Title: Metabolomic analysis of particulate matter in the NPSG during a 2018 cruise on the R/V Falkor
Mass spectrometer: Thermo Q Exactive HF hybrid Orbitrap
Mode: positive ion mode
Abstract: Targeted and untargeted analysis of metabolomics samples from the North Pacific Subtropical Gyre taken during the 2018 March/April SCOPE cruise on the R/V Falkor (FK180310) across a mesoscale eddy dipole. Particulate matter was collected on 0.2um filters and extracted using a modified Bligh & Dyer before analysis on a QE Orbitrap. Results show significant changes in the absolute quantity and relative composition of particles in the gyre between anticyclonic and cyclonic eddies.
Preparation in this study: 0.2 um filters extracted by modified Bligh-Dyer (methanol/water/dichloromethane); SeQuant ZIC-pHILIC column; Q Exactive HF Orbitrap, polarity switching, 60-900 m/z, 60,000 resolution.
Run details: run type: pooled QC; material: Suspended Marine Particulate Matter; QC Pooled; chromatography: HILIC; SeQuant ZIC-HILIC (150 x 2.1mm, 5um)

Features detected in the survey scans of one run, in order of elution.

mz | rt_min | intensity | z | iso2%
464.286 | 3.91 | 5.3e4 | - | -
215.164 | 3.92 | 1.1e5 | - | -
259.154 | 3.92 | 5.7e4 | - | -
137.107 | 3.92 | 5.5e4 | - | -
345.190 | 3.92 | 4.9e4 | - | -
227.092 | 3.97 | 5.1e4 | - | -
118.123 | 3.98 | 6.4e4 | - | -
235.133 | 3.98 | 5.4e4 | - | -
102.067 | 4.00 | 2.2e5 | - | -
114.067 | 4.00 | 2.1e5 | - | -
85.077 | 4.00 | 1.4e5 | - | -
214.108 | 4.00 | 5.8e4 | - | -
205.122 | 4.03 | 4.7e4 | - | -
140.079 | 4.03 | 4.5e4 | - | -
97.040 | 4.06 | 5.0e4 | - | -
134.090 | 4.11 | 7.1e4 | - | -
181.102 | 4.12 | 2.1e5 | - | -
126.092 | 4.14 | 5.6e4 | - | -
96.089 | 4.14 | 5.0e4 | - | -
161.999 | 4.15 | 4.8e4 | - | -
140.082 | 4.17 | 2.2e5 | - | -
103.087 | 4.17 | 1.9e5 | - | -
85.077 | 4.17 | 1.9e5 | - | -
111.056 | 4.17 | 1.8e5 | - | -
335.978 | 4.17 | 8.5e4 | - | -
139.086 | 4.17 | 7.2e4 | - | -
149.082 | 4.17 | 6.2e4 | - | -
288.217 | 4.17 | 6.1e4 | - | -
464.286 | 4.17 | 5.9e4 | - | -
265.143 | 4.17 | 5.7e4 | - | -
448.291 | 4.17 | 5.4e4 | - | -
112.051 | 4.17 | 5.3e4 | - | -
317.160 | 4.18 | 5.3e4 | - | -
137.046 | 4.20 | 8.2e4 | - | -
332.243 | 4.20 | 6.2e4 | - | -
161.133 | 4.20 | 4.9e4 | - | -
354.940 | 4.20 | 4.7e4 | - | -
218.139 | 4.21 | 1.8e5 | - | -
271.190 | 4.21 | 7.8e4 | - | -
146.118 | 4.21 | 7.3e4 | - | -
84.081 | 4.21 | 6.3e4 | - | -
362.254 | 4.21 | 5.9e4 | - | -
462.270 | 4.21 | 4.9e4 | - | -
75.100 | 4.23 | 6.4e4 | - | -
285.030 | 4.24 | 8.5e4 | - | -
96.045 | 4.24 | 7.0e4 | - | -
140.143 | 4.24 | 6.8e4 | - | -
374.254 | 4.24 | 6.3e4 | - | -
256.155 | 4.24 | 6.2e4 | - | -
359.207 | 4.24 | 6.0e4 | - | -
454.265 | 4.24 | 5.1e4 | - | -
168.088 | 4.26 | 6.0e4 | - | -
200.128 | 4.26 | 5.8e4 | - | -
142.123 | 4.26 | 5.8e4 | - | -
197.009 | 4.26 | 4.4e4 | - | -
141.055 | 4.27 | 5.9e4 | - | -
158.118 | 4.29 | 8.1e4 | - | -
107.050 | 4.29 | 5.9e4 | - | -
119.090 | 4.29 | 5.9e4 | - | -
147.092 | 4.30 | 6.5e4 | - | -
227.092 | 4.33 | 4.9e4 | - | -
120.081 | 4.35 | 1.8e5 | - | -
105.045 | 4.35 | 6.7e4 | - | -
321.211 | 4.35 | 6.4e4 | - | -
464.286 | 4.35 | 6.0e4 | - | -
466.265 | 4.35 | 5.5e4 | - | -
354.940 | 4.35 | 5.4e4 | - | -
128.107 | 4.35 | 5.1e4 | - | -
143.107 | 4.35 | 5.0e4 | - | -
127.112 | 4.36 | 6.0e4 | - | -
239.089 | 4.36 | 5.4e4 | - | -
174.137 | 4.38 | 6.8e4 | - | -
173.117 | 4.38 | 5.0e4 | - | -
71.050 | 4.39 | 5.2e4 | - | -
363.221 | 4.41 | 6.5e4 | - | -
309.168 | 4.41 | 6.0e4 | - | -
96.089 | 4.41 | 5.7e4 | - | -
332.243 | 4.41 | 5.1e4 | - | -
323.147 | 4.41 | 4.4e4 | - | -
119.069 | 4.44 | 6.3e4 | - | -
381.189 | 4.45 | 5.6e4 | - | -
336.326 | 4.45 | 5.2e4 | - | -
184.105 | 4.49 | 6.5e4 | - | -
385.221 | 4.49 | 6.4e4 | - | -
193.123 | 4.50 | 2.3e5 | - | -
271.154 | 4.50 | 1.6e5 | - | -
177.128 | 4.50 | 1.2e5 | - | -
350.181 | 4.50 | 1.2e5 | - | -
221.117 | 4.50 | 6.3e4 | - | -
174.022 | 4.52 | 1.5e5 | - | -
199.133 | 4.52 | 9.7e4 | - | -
315.143 | 4.52 | 5.7e4 | - | -
103.051 | 4.52 | 4.8e4 | - | -
227.212 | 4.53 | 1.1e5 | - | -
107.050 | 4.53 | 6.4e4 | - | -
243.207 | 4.53 | 6.0e4 | - | -
71.050 | 4.53 | 5.8e4 | - | -
137.107 | 4.53 | 5.3e4 | - | -
147.081 | 4.53 | 4.7e4 | - | -
113.071 | 4.55 | 5.7e4 | - | -
